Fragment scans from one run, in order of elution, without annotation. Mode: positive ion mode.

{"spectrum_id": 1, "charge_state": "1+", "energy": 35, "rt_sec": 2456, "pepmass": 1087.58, "data": [[368.31, 665], [453.40, 359], [481.20, 1082], [560.50, 452], [564.29, 327], [582.40, 396], [599.27, 396], [600.47, 244], [710.56, 533], [711.50, 206], [727.68, 2419], [728.47, 9999], [812.52, 241], [822.54, 213], [823.54, 209], [840.51, 2019], [843.44, 449], [923.36, 266], [924.54, 322], [941.35, 692], [959.53, 309], [964.92, 223], [972.69, 243], [990.33, 210], [1042.87, 449], [1068.84, 1169], [1069.67, 1268], [1070.58, 547]]}

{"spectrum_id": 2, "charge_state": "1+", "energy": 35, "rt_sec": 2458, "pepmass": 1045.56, "data": [[521.33, 720], [652.28, 403], [664.37, 968], [698.37, 502], [728.60, 417], [741.34, 575], [758.60, 1389], [794.55, 470], [845.57, 685], [908.12, 534], [908.91, 856], [922.42, 518], [923.14, 445], [950.68, 596], [972.51, 398], [980.92, 1573], [981.80, 1177], [983.64, 555], [997.45, 491], [1001.60, 2187], [1009.18, 1250], [1010.25, 1101], [1015.09, 502], [1015.77, 1528], [1025.19, 654], [1026.67, 2483], [1027.60, 9999], [1028.60, 3288]]}

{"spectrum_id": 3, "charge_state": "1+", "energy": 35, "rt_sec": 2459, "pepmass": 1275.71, "data": [[528.31, 1568], [647.46, 850], [675.40, 2893], [746.35, 1760], [748.62, 799], [774.38, 7455], [790.34, 909], [859.44, 1383], [887.51, 8090], [918.52, 1022], [1001.63, 2949], [1081.61, 2878], [1111.55, 723], [1112.67, 1798], [1129.57, 2595], [1130.63, 706], [1146.99, 1011], [1147.74, 4379], [1161.44, 908], [1171.04, 663], [1178.80, 1212], [1223.77, 870], [1231.55, 3335], [1240.30, 1428], [1247.70, 1423], [1257.11, 4846], [1257.74, 9901], [1258.68, 9999]]}

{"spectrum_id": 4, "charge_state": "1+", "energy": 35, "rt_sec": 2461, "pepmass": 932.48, "data": [[741.56, 1140], [758.49, 1178], [795.84, 1146], [809.80, 1409], [817.78, 680], [827.55, 606], [838.09, 854], [838.98, 644], [845.73, 605], [849.06, 669], [871.58, 609], [884.56, 830], [885.66, 1023], [887.91, 1106], [888.67, 1535], [895.91, 691], [896.74, 1014], [897.57, 1014], [900.74, 1107], [902.00, 978], [902.68, 2446], [905.46, 685], [911.21, 936], [912.08, 724], [913.11, 1000], [913.77, 1728], [914.42, 9999], [915.52, 3747]]}

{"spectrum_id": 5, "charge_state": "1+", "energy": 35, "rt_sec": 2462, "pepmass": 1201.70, "data": [[758.51, 1797], [808.57, 1351], [826.51, 1802], [932.44, 1239], [940.45, 1864], [1027.61, 2510], [1044.57, 1478], [1045.61, 3366], [1064.88, 1709], [1065.81, 1213], [1072.80, 1400], [1106.77, 1440], [1123.61, 1412], [1136.08, 1413], [1137.27, 1050], [1141.55, 6606], [1154.74, 1368], [1157.28, 4172], [1158.06, 1249], [1165.75, 2888], [1166.76, 3791], [1167.61, 1205], [1171.72, 3896], [1180.62, 1195], [1181.88, 1446], [1183.07, 5502], [1183.73, 9999], [1184.64, 9071]]}

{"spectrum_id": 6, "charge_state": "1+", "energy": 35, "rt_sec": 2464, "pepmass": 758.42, "data": [[459.19, 567], [480.32, 806], [622.21, 814], [623.10, 554], [636.07, 1660], [636.97, 1224], [643.45, 631], [644.24, 667], [663.68, 620], [665.02, 1440], [695.74, 643], [698.28, 1102], [710.04, 723], [713.22, 607], [714.30, 2868], [715.11, 975], [719.91, 787], [721.70, 2004], [722.54, 898], [723.40, 1460], [736.11, 808], [737.80, 1327], [739.04, 1521], [740.11, 9999], [741.18, 6005], [743.35, 580], [744.15, 593], [746.03, 544]]}

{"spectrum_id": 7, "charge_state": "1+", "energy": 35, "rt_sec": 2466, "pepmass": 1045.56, "data": [[520.72, 491], [521.50, 392], [634.47, 485], [698.42, 560], [741.37, 509], [758.04, 481], [758.67, 895], [794.43, 662], [836.46, 424], [845.68, 873], [881.46, 395], [908.82, 544], [922.90, 788], [931.14, 398], [972.60, 702], [980.93, 577], [981.63, 536], [982.34, 470], [997.50, 779], [1001.14, 852], [1001.83, 1864], [1009.10, 1003], [1010.48, 911], [1015.64, 2629], [1024.99, 553], [1026.84, 3381], [1027.57, 9999], [1028.55, 3506]]}

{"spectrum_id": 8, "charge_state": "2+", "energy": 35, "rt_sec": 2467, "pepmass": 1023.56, "data": [[389.29, 705], [642.50, 764], [748.43, 1014], [752.44, 1383], [753.35, 563], [770.39, 2029], [900.75, 622], [918.65, 543], [928.77, 819], [991.62, 795], [1003.87, 622], [1004.94, 2658], [1005.60, 1703], [1006.40, 644], [1178.81, 774], [1275.74, 9999], [1276.87, 4621], [1297.68, 623], [1386.37, 738], [1387.08, 588], [1403.66, 1163], [1404.76, 557], [1518.73, 1276], [1519.82, 1230], [1543.68, 639], [1656.55, 821], [1657.91, 622], [1688.84, 561]]}

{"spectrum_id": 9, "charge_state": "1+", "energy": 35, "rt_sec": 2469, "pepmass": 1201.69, "data": [[612.48, 712], [758.68, 1544], [826.52, 2314], [932.63, 1135], [940.86, 1167], [1027.57, 2129], [1045.21, 1022], [1045.82, 1027], [1073.56, 635], [1105.60, 663], [1123.92, 550], [1137.11, 535], [1140.83, 618], [1141.81, 3188], [1148.34, 554], [1154.76, 1045], [1157.82, 1957], [1165.24, 1344], [1166.03, 1570], [1166.91, 1677], [1168.81, 670], [1169.71, 650], [1171.67, 2374], [1174.11, 701], [1179.47, 718], [1181.10, 681], [1183.56, 9999], [1184.67, 5771]]}

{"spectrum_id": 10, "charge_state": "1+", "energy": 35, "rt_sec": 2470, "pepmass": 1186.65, "data": [[481.42, 954], [710.48, 846], [711.53, 613], [728.46, 9999], [729.43, 2693], [826.14, 838], [843.55, 1044], [844.58, 732], [939.40, 1360], [940.49, 1089], [990.59, 695], [1000.93, 582], [1013.69, 1042], [1031.68, 1352], [1064.70, 1496], [1065.56, 579], [1109.48, 640], [1127.73, 2004], [1143.01, 1114], [1143.83, 1899], [1144.74, 591], [1150.99, 579], [1151.98, 1028], [1157.73, 1199], [1167.54, 578], [1168.60, 3549], [1169.73, 8666], [1170.73, 2116]]}

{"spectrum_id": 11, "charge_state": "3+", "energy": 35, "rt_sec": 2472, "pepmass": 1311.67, "data": [[880.72, 1164], [1004.60, 1254], [1005.63, 1510], [1149.53, 1211], [1150.45, 1388], [1158.45, 9999], [1159.41, 6098], [1182.60, 1277], [1191.90, 796], [1197.62, 1222], [1215.83, 1061], [1230.22, 973], [1252.96, 803], [1262.10, 1324], [1265.78, 1276], [1266.80, 744], [1267.47, 715], [1292.32, 1898], [1293.45, 4763], [1294.16, 842], [1294.93, 817], [1366.49, 1266], [1367.21, 1032], [1390.82, 1006], [1422.84, 1350], [1496.32, 1120], [1582.54, 783], [1616.83, 952]]}

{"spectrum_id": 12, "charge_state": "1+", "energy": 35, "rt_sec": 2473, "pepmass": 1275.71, "data": [[528.19, 807], [601.33, 806], [675.51, 1512], [748.17, 932], [774.33, 3757], [859.65, 1361], [887.45, 3820], [1001.82, 759], [1081.69, 1047], [1129.03, 1057], [1129.79, 1481], [1138.77, 807], [1147.65, 4450], [1161.51, 1822], [1178.72, 1468], [1203.60, 1699], [1208.75, 1266], [1213.95, 1765], [1221.31, 897], [1229.49, 960], [1231.67, 982], [1238.48, 948], [1241.48, 721], [1246.93, 1077], [1247.65, 1221], [1256.76, 2365], [1257.66, 9999], [1258.81, 5683]]}

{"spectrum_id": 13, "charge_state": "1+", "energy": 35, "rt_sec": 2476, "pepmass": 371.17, "data": [[130.04, 846], [158.11, 1348], [168.94, 432], [174.99, 9999], [248.97, 481], [274.16, 425], [300.08, 249], [302.26, 211], [309.21, 215], [325.09, 233], [326.10, 264], [327.04, 1025], [327.93, 277], [334.88, 393], [343.22, 812], [350.93, 382], [352.96, 8612], [354.00, 900], [370.97, 282]]}

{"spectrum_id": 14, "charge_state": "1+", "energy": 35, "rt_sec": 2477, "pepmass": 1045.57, "data": [[520.94, 666], [664.20, 375], [668.45, 419], [741.51, 674], [758.44, 764], [794.46, 478], [827.62, 398], [845.77, 549], [922.85, 944], [924.89, 394], [930.43, 363], [931.22, 543], [951.91, 414], [959.41, 445], [981.42, 542], [985.72, 402], [992.71, 500], [997.39, 575], [1001.57, 1980], [1009.53, 1257], [1010.54, 1147], [1015.56, 2707], [1018.43, 473], [1023.41, 398], [1024.98, 748], [1026.50, 2153], [1027.62, 9999], [1028.58, 1670]]}

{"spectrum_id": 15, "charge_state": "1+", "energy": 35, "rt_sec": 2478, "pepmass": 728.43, "data": [[350.09, 744], [368.19, 3757], [393.19, 1096], [436.25, 900], [453.38, 1476], [464.31, 1153], [471.11, 878], [481.29, 5956], [560.40, 2069], [564.43, 2329], [582.18, 1363], [592.08, 1027], [600.40, 1070], [606.09, 1748], [606.97, 1893], [614.13, 964], [633.97, 1269], [634.97, 1243], [683.91, 2593], [684.90, 1535], [689.92, 819], [692.01, 2470], [693.33, 969], [705.91, 1012], [708.00, 2026], [709.33, 2237], [709.98, 9999], [710.92, 6601]]}

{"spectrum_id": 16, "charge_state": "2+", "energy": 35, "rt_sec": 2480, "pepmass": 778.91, "data": [[371.19, 1659], [470.26, 1815], [551.31, 744], [642.07, 854], [642.87, 963], [656.00, 1126], [657.00, 1466], [658.05, 1387], [664.17, 1209], [665.07, 708], [666.41, 899], [683.97, 1065], [685.09, 1634], [728.49, 1844], [733.12, 772], [734.73, 789], [742.40, 2023], [743.17, 820], [751.28, 874], [758.12, 965], [758.96, 1416], [759.89, 3386], [761.05, 6762], [762.34, 2347], [829.40, 804], [1087.58, 9999], [1088.65, 2583], [1186.62, 969]]}

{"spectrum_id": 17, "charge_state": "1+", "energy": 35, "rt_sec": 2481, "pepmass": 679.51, "data": [[209.13, 889], [336.17, 1193], [388.12, 2254], [435.37, 2252], [452.39, 854], [453.35, 1222], [475.00, 1435], [543.00, 662], [557.12, 2065], [558.10, 828], [565.19, 1180], [566.29, 641], [585.01, 2187], [586.08, 1385], [606.89, 687], [616.96, 734], [620.14, 617], [621.17, 616], [635.07, 1850], [635.92, 864], [640.95, 916], [643.03, 2627], [643.97, 745], [658.85, 1595], [660.17, 1723], [661.00, 9945], [661.75, 9999], [669.54, 854]]}

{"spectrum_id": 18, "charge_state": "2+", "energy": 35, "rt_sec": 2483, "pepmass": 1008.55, "data": [[758.50, 2898], [780.29, 1086], [827.75, 2004], [836.79, 6713], [845.52, 2029], [886.22, 1125], [894.04, 1382], [914.12, 1148], [932.45, 5844], [933.59, 1249], [943.02, 1451], [951.28, 9999], [971.55, 3979], [972.40, 1529], [985.35, 926], [987.09, 931], [988.01, 967], [989.78, 2622], [990.75, 3606], [991.68, 1235], [1045.61, 4213], [1046.59, 1338], [1084.47, 3132], [1171.78, 1132], [1201.76, 4929], [1202.71, 1839], [1240.77, 915], [1314.78, 1776]]}

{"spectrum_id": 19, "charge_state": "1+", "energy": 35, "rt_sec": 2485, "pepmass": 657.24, "data": [[204.11, 4128], [274.14, 2149], [291.96, 1870], [366.15, 9999], [443.20, 738], [470.93, 568], [521.04, 609], [534.56, 565], [535.36, 1435], [537.04, 7338], [542.70, 774], [560.70, 516], [562.99, 2191], [563.97, 625], [597.99, 637], [601.32, 464], [610.77, 750], [612.06, 551], [612.92, 1682], [613.71, 475], [620.43, 688], [621.19, 1627], [626.98, 458], [636.84, 1566], [638.48, 3733], [639.09, 8368], [639.92, 2189], [647.62, 842]]}

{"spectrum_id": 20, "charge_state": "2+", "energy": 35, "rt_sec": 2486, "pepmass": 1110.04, "data": [[644.32, 629], [645.36, 1225], [668.35, 1203], [710.86, 748], [764.43, 681], [802.91, 1274], [811.68, 9999], [869.17, 562], [883.47, 663], [938.73, 669], [944.63, 663], [954.36, 818], [990.07, 616], [990.78, 633], [1028.59, 717], [1046.58, 632], [1074.52, 657], [1091.68, 3464], [1092.69, 3618], [1093.68, 975], [1175.07, 608], [1275.63, 658], [1431.93, 733], [1438.89, 826], [1551.72, 851], [1552.67, 1046], [1714.85, 624], [1986.94, 688]]}

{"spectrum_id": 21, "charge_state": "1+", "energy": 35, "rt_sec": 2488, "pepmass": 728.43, "data": [[368.10, 3632], [393.09, 1059], [453.39, 695], [481.28, 3545], [560.51, 959], [564.17, 1218], [565.19, 594], [582.37, 1211], [600.33, 872], [605.87, 1261], [607.05, 616], [613.23, 593], [614.12, 649], [615.13, 725], [633.81, 1102], [634.87, 1193], [641.06, 564], [683.03, 589], [684.16, 1020], [685.06, 873], [689.99, 612], [691.92, 1383], [693.07, 707], [697.67, 662], [707.97, 1099], [709.32, 2071], [710.31, 9999], [711.50, 1625]]}

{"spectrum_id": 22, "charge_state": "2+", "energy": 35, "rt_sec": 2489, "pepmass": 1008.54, "data": [[601.67, 1682], [758.39, 3222], [780.14, 1396], [827.82, 1409], [837.00, 9999], [845.43, 2685], [846.67, 1476], [885.89, 1024], [886.87, 1327], [932.41, 7240], [933.49, 2494], [942.41, 1730], [951.08, 5903], [951.84, 8066], [970.66, 1079], [971.53, 6513], [972.53, 2239], [973.39, 1529], [990.72, 5898], [991.72, 2261], [1045.64, 5810], [1046.58, 2536], [1084.65, 2783], [1171.70, 1166], [1201.72, 6489], [1202.76, 2282], [1314.88, 2553], [1315.74, 1228]]}

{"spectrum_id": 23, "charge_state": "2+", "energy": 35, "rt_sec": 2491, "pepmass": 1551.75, "data": [[997.48, 1653], [1043.84, 980], [1044.44, 854], [1053.27, 2145], [1101.79, 1224], [1158.07, 1150], [1199.09, 983], [1207.56, 2549], [1208.19, 1816], [1248.11, 1506], [1248.88, 1066], [1257.39, 9999], [1353.73, 975], [1399.03, 1656], [1463.04, 2690], [1463.66, 1875], [1481.75, 1025], [1490.49, 1025], [1498.53, 1736], [1499.22, 2053], [1505.59, 898], [1533.10, 1048], [1533.91, 1351], [1656.05, 1265], [1705.92, 917], [1906.05, 1614], [1976.48, 1756], [1977.61, 1171]]}

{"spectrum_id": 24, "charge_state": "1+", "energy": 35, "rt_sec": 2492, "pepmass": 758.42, "data": [[459.10, 1027], [460.05, 974], [584.39, 904], [621.84, 727], [636.05, 1990], [637.08, 1964], [638.30, 950], [643.85, 1682], [664.20, 1920], [665.17, 1160], [671.09, 748], [672.95, 951], [681.45, 756], [692.85, 742], [696.78, 860], [698.39, 1921], [712.92, 747], [714.16, 3156], [714.91, 1346], [719.90, 1064], [721.93, 3049], [723.12, 967], [729.88, 736], [737.99, 2005], [739.18, 1487], [739.91, 9999], [740.63, 7397], [741.53, 6235]]}

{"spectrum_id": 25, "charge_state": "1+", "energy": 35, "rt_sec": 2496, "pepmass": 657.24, "data": [[204.10, 3122], [274.13, 1599], [292.07, 1589], [366.11, 9999], [443.10, 715], [521.08, 442], [535.13, 1837], [536.57, 2273], [537.17, 3791], [543.12, 995], [562.96, 1505], [563.99, 636], [570.40, 580], [580.94, 370], [594.69, 410], [599.13, 361], [612.49, 475], [613.23, 1058], [614.20, 358], [621.05, 1572], [622.12, 451], [629.56, 480], [637.15, 974], [638.58, 4633], [639.34, 5864], [640.30, 650], [647.50, 928], [656.89, 903]]}

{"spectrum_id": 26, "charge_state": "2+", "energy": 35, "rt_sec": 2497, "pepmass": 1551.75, "data": [[589.20, 710], [997.59, 1609], [1044.06, 752], [1053.28, 1649], [1158.48, 729], [1159.23, 608], [1198.19, 622], [1207.80, 3105], [1208.90, 1084], [1239.53, 616], [1248.41, 1445], [1249.26, 1299], [1257.38, 9999], [1258.19, 2531], [1353.79, 585], [1454.40, 1036], [1463.43, 2727], [1481.84, 859], [1499.02, 2207], [1523.73, 610], [1533.54, 662], [1534.23, 762], [1618.71, 572], [1620.90, 573], [1906.02, 912], [1976.95, 1127], [1977.67, 626], [1978.32, 578]]}

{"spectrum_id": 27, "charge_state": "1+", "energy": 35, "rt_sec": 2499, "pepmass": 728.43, "data": [[368.26, 2673], [392.71, 594], [453.35, 989], [464.29, 821], [472.30, 572], [481.21, 2868], [560.35, 912], [564.41, 1693], [582.48, 691], [592.04, 639], [600.25, 1024], [605.49, 911], [607.01, 846], [613.87, 1207], [633.95, 743], [635.03, 936], [641.25, 647], [663.65, 676], [671.11, 586], [683.82, 1329], [684.87, 1423], [692.15, 2136], [693.18, 1532], [707.92, 775], [709.01, 1550], [709.74, 3291], [710.53, 9999], [718.96, 838]]}

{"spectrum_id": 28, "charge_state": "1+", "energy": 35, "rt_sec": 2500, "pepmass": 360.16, "data": [[168.94, 788], [175.06, 435], [185.94, 358], [212.07, 1196], [213.13, 421], [217.11, 1875], [229.02, 876], [245.05, 2937], [246.07, 814], [262.09, 479], [288.04, 1783], [289.03, 297], [314.27, 915], [315.13, 1297], [315.98, 815], [317.03, 1514], [318.81, 2976], [319.53, 277], [324.14, 430], [325.08, 558], [332.15, 682], [333.05, 315], [337.15, 407], [340.07, 749], [341.12, 5649], [342.05, 9999], [343.05, 3581], [359.98, 444]]}

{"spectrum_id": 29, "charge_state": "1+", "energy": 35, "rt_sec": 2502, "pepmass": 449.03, "data": [[160.94, 3784], [162.13, 267], [312.89, 293], [326.24, 339], [327.05, 1090], [335.06, 365], [348.96, 264], [351.22, 310], [352.90, 496], [354.95, 1053], [363.15, 503], [391.00, 478], [403.15, 378], [404.36, 849], [405.13, 3235], [406.15, 688], [407.80, 486], [413.07, 1019], [419.11, 263], [420.13, 742], [421.14, 840], [422.38, 669], [429.12, 1780], [430.15, 1620], [430.98, 9999], [432.22, 492], [446.78, 592], [449.03, 1006]]}

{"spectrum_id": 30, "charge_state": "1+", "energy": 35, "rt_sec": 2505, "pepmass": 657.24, "data": [[204.00, 3703], [274.08, 2685], [291.98, 2180], [366.10, 9999], [443.12, 923], [521.06, 565], [534.85, 1229], [536.85, 7240], [542.86, 947], [544.22, 430], [553.10, 562], [554.40, 455], [563.05, 1542], [563.93, 894], [601.23, 508], [612.29, 595], [613.11, 1316], [614.07, 564], [619.99, 613], [621.04, 1927], [622.09, 615], [629.08, 525], [636.99, 1567], [638.21, 2413], [639.04, 8080], [639.98, 1688], [647.22, 589], [656.99, 746]]}

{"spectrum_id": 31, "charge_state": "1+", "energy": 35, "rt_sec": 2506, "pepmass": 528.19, "data": [[168.05, 1045], [186.08, 1003], [203.98, 4091], [360.14, 4421], [365.47, 615], [366.26, 2839], [406.05, 699], [413.15, 724], [414.18, 733], [431.14, 965], [434.06, 718], [435.01, 1150], [443.18, 844], [456.01, 941], [482.17, 1025], [483.29, 951], [484.13, 2839], [485.03, 2732], [486.94, 1023], [491.26, 627], [492.07, 1495], [499.47, 1311], [500.22, 1886], [508.06, 1125], [509.13, 3557], [509.95, 9999], [511.07, 3518], [527.83, 1238]]}

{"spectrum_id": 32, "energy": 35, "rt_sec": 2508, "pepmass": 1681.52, "data": [[733.78, 1926], [1016.61, 2043], [1138.08, 3200], [1268.46, 4348], [1319.62, 1944], [1460.01, 2359], [1474.88, 2151], [1497.00, 2678], [1548.26, 2023], [1549.28, 6757], [1550.88, 2459], [1551.64, 9999], [1558.49, 2763], [1571.09, 1872], [1581.77, 2976], [1589.64, 2184], [1599.34, 1749], [1601.68, 2590], [1621.18, 3181], [1628.78, 1759], [1631.29, 1686], [1636.59, 3464], [1640.16, 2829], [1645.54, 2534], [1646.74, 1761], [1649.55, 2556], [1658.74, 4594], [1663.89, 4738]]}

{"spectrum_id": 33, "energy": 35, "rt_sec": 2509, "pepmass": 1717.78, "data": [[525.67, 1755], [740.54, 1572], [905.80, 1481], [1033.59, 1293], [1255.39, 3925], [1257.58, 3759], [1319.25, 2416], [1373.59, 1887], [1413.87, 1427], [1496.89, 4914], [1497.82, 1290], [1513.61, 4431], [1552.21, 2462], [1567.76, 1643], [1600.44, 3442], [1603.75, 4199], [1622.77, 2754], [1644.18, 7836], [1658.54, 2422], [1664.65, 1741], [1672.03, 2023], [1681.22, 9999], [1682.74, 3628], [1686.15, 5981], [1687.05, 4428], [1688.67, 2368], [1698.64, 5532], [1699.78, 4668]]}

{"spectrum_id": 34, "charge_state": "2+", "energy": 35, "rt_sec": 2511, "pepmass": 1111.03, "data": [[505.24, 900], [646.35, 961], [668.39, 1471], [802.67, 2019], [811.48, 9999], [812.37, 4792], [932.95, 1154], [974.57, 936], [982.71, 2051], [989.92, 1058], [996.45, 1617], [1045.83, 1153], [1066.64, 1086], [1075.01, 1011], [1089.75, 934], [1091.76, 1858], [1092.74, 7870], [1093.72, 2707], [1174.62, 1016], [1438.85, 975], [1439.57, 920], [1551.73, 1592], [1552.80, 1356], [1553.88, 998], [1715.00, 926], [1715.82, 981], [1798.61, 1090], [1986.89, 1045]]}

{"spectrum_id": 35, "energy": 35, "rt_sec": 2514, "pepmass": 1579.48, "data": [[589.32, 919], [1092.05, 698], [1100.85, 823], [1126.54, 565], [1221.96, 517], [1227.28, 525], [1235.43, 563], [1285.01, 675], [1285.66, 586], [1387.09, 834], [1444.43, 526], [1498.25, 2290], [1505.15, 538], [1506.90, 521], [1509.33, 1066], [1512.85, 573], [1521.32, 650], [1522.31, 550], [1536.79, 715], [1537.43, 574], [1538.88, 4162], [1540.64, 737], [1542.67, 1074], [1544.69, 606], [1547.89, 970], [1551.46, 9999], [1552.47, 3745], [1561.82, 1975]]}

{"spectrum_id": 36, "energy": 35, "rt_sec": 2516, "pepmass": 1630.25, "data": [[772.75, 1840], [958.75, 1706], [1052.90, 2761], [1127.92, 2086], [1165.16, 4642], [1212.43, 2712], [1339.98, 2232], [1385.81, 2113], [1448.96, 2076], [1499.06, 3051], [1501.59, 1723], [1517.94, 3326], [1520.41, 2046], [1532.93, 1559], [1542.26, 2110], [1544.81, 1606], [1551.50, 9999], [1558.82, 4443], [1566.66, 1945], [1569.72, 2129], [1570.81, 3805], [1587.38, 1696], [1592.67, 2468], [1601.45, 5333], [1602.97, 2358], [1609.50, 1958], [1612.65, 4109], [1614.20, 2722]]}

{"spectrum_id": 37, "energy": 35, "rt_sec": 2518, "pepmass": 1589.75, "data": [[516.28, 1135], [728.16, 1516], [1007.51, 1268], [1130.37, 1218], [1212.75, 1566], [1221.73, 1272], [1244.67, 1832], [1386.57, 1275], [1391.98, 1612], [1438.97, 1576], [1487.71, 1087], [1489.54, 1091], [1492.50, 1545], [1508.26, 2462], [1513.85, 2548], [1525.13, 2485], [1542.89, 1347], [1549.09, 3592], [1551.37, 9999], [1552.61, 1602], [1555.55, 1366], [1559.00, 4956], [1563.29, 1271], [1566.95, 2271], [1567.72, 1446], [1571.20, 4358], [1572.21, 5908], [1572.91, 1486]]}

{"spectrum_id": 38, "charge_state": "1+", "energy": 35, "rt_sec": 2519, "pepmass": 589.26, "data": [[256.16, 956], [284.13, 5537], [387.31, 409], [412.59, 613], [413.26, 4611], [456.13, 349], [457.86, 363], [467.03, 906], [474.91, 585], [484.19, 8515], [492.05, 477], [494.94, 1014], [495.99, 361], [502.34, 475], [530.93, 412], [542.94, 477], [545.05, 1066], [546.01, 370], [548.01, 357], [552.18, 391], [553.11, 1055], [554.05, 361], [561.33, 474], [569.03, 1471], [570.34, 1262], [571.21, 9999], [572.21, 1117], [589.04, 492]]}

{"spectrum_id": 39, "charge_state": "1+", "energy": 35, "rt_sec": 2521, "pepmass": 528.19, "data": [[167.81, 635], [185.94, 531], [204.04, 3864], [360.14, 4689], [365.41, 503], [366.15, 2849], [407.09, 575], [413.19, 586], [413.83, 550], [431.14, 785], [434.09, 765], [434.97, 1025], [443.11, 788], [456.12, 656], [465.23, 550], [481.60, 564], [483.22, 1082], [483.99, 2107], [485.03, 3381], [491.59, 874], [492.41, 1025], [499.18, 1103], [500.21, 1560], [508.13, 1093], [509.23, 3208], [510.11, 9999], [511.08, 2668], [528.05, 612]]}

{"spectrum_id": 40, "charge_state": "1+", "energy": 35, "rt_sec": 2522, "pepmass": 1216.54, "data": [[350.14, 1103], [426.11, 573], [446.23, 431], [462.81, 341], [464.34, 1839], [491.00, 2024], [543.29, 579], [606.12, 9999], [611.37, 3017], [708.39, 202], [724.68, 302], [725.31, 289], [726.48, 732], [752.51, 496], [753.15, 4035], [870.19, 220], [889.42, 669], [898.31, 298], [916.17, 630], [1052.44, 553], [1197.80, 399], [1198.48, 1357]]}

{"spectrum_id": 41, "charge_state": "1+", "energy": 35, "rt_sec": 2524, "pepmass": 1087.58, "data": [[360.15, 207], [368.22, 570], [453.21, 265], [464.15, 291], [472.38, 228], [481.35, 1252], [489.15, 228], [560.45, 463], [564.48, 276], [582.38, 332], [599.43, 276], [600.49, 324], [710.45, 752], [727.32, 1070], [728.45, 9999], [729.50, 316], [822.63, 370], [840.41, 1638], [843.57, 466], [941.43, 668], [959.46, 396], [973.35, 261], [1068.90, 1166], [1069.68, 1006], [1070.68, 367]]}

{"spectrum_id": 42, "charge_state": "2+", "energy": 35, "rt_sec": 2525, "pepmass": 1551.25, "data": [[589.35, 1169], [688.33, 1003], [997.32, 1532], [1044.09, 804], [1053.02, 2023], [1158.19, 1135], [1207.59, 3574], [1208.29, 840], [1243.14, 1013], [1248.08, 2956], [1248.84, 1900], [1257.27, 9999], [1258.30, 755], [1353.47, 1338], [1463.14, 1742], [1463.83, 1003], [1481.74, 886], [1490.04, 986], [1499.01, 4616], [1515.32, 763], [1532.83, 1207], [1533.66, 1665], [1618.77, 1545], [1705.92, 961], [1905.42, 886], [1906.12, 838], [1976.84, 3232], [1977.97, 967]]}

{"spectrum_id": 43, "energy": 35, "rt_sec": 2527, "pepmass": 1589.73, "data": [[679.03, 518], [1092.56, 532], [1101.19, 585], [1310.54, 627], [1319.85, 460], [1332.82, 581], [1336.00, 608], [1508.67, 694], [1523.20, 679], [1524.24, 484], [1525.62, 506], [1528.70, 1540], [1536.34, 750], [1539.86, 828], [1545.76, 895], [1548.89, 730], [1551.51, 9999], [1552.37, 843], [1553.48, 818], [1557.90, 888], [1562.80, 1058], [1571.15, 661], [1572.02, 1480], [1572.76, 1382], [1574.09, 627]]}

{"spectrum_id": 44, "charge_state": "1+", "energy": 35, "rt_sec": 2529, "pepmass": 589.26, "data": [[256.18, 726], [284.12, 4177], [413.17, 4523], [456.08, 374], [466.99, 603], [473.23, 375], [475.22, 393], [484.12, 8007], [492.21, 388], [494.75, 774], [496.17, 377], [502.35, 398], [516.38, 450], [517.26, 752], [518.12, 1310], [526.40, 450], [543.26, 473], [544.42, 563], [545.09, 2340], [546.12, 3574], [553.09, 992], [561.30, 1548], [568.95, 1157], [571.05, 9999], [572.04, 2534], [579.91, 2148], [580.81, 1083], [588.97, 759]]}

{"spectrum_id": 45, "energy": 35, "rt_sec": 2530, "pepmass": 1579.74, "data": [[622.67, 495], [990.35, 508], [1022.68, 578], [1208.38, 619], [1285.43, 910], [1289.87, 535], [1311.88, 504], [1463.02, 779], [1474.22, 467], [1477.61, 644], [1478.29, 590], [1496.24, 507], [1498.57, 1919], [1501.24, 612], [1515.61, 479], [1517.48, 467], [1521.23, 1319], [1525.29, 478], [1526.52, 981], [1534.95, 550], [1539.21, 1041], [1543.43, 779], [1544.18, 838], [1548.72, 708], [1551.69, 9999], [1553.02, 915], [1561.32, 1581], [1562.27, 1422]]}

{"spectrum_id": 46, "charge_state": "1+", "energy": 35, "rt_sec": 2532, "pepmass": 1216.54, "data": [[350.15, 967], [426.15, 537], [446.29, 392], [463.02, 288], [464.26, 1656], [490.46, 278], [491.12, 1612], [543.23, 456], [606.11, 9999], [611.29, 3029], [725.00, 502], [726.34, 756], [753.10, 4270], [870.29, 221], [889.49, 692], [916.16, 498], [960.42, 278], [1052.62, 420], [1197.99, 426], [1198.60, 1243]]}

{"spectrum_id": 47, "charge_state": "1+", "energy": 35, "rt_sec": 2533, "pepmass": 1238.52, "data": [[505.29, 1822], [615.39, 226], [628.34, 539], [633.41, 1534], [910.38, 224], [1092.49, 319], [1110.51, 9999], [1219.86, 442], [1220.57, 1983]]}

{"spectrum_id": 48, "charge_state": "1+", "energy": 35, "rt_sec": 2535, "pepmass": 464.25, "data": [[147.05, 254], [186.16, 372], [204.05, 813], [233.04, 403], [261.13, 384], [283.17, 562], [300.01, 503], [301.20, 1204], [318.15, 480], [336.26, 1206], [377.22, 889], [419.93, 460], [421.12, 265], [423.01, 240], [428.14, 394], [429.23, 1333], [435.54, 236], [443.95, 209], [445.24, 519], [446.18, 9999], [447.12, 1081]]}

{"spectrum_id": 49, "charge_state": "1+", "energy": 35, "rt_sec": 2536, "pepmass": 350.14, "data": [[136.10, 660], [203.99, 246], [207.06, 5634], [215.09, 289], [234.97, 9999], [277.98, 1792], [279.12, 5781], [305.12, 298], [306.15, 354], [307.09, 446], [308.98, 443], [322.18, 645], [323.14, 240], [330.54, 463], [331.28, 1931], [332.11, 2510], [333.06, 582], [340.66, 227]]}

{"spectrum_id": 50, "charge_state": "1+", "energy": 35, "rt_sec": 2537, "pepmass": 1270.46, "data": [[970.43, 286], [1109.44, 301], [1124.36, 416], [1135.30, 223], [1140.28, 299], [1141.39, 420], [1142.43, 568], [1190.08, 238], [1225.37, 737], [1226.36, 403], [1233.71, 550], [1234.52, 867], [1251.64, 4096], [1252.52, 9999]]}

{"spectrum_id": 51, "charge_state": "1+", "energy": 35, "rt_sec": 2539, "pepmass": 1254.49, "data": [[649.43, 316], [685.53, 247], [711.27, 682], [729.38, 1398], [746.33, 271], [747.43, 677], [980.55, 224], [1108.40, 618], [1125.84, 333], [1126.53, 6254], [1218.48, 1322], [1224.38, 234], [1235.94, 3420], [1236.58, 9999], [1237.27, 213]]}

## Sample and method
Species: Homo sapiens
Acquired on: Thermo LTQ XL
Preparation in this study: Sweat pooled, frozen, lyophilized; SDS-PAGE in 2 gels (175 ug peptides or 2 ug protein), slices excised, in-gel digested, reversed-phase nanoLC-MS/MS (Easy-Spray PepMap) on LTQ XL.
Sample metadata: method: gel loaded with 175ug_Peptide; treatment: exercise on treadmill; material: sweat; fraction: gel slice 3; chromatography: Reversed phase; Easy-Spray PepMap 50µm x 150µm, 100Å, 2µm
Study: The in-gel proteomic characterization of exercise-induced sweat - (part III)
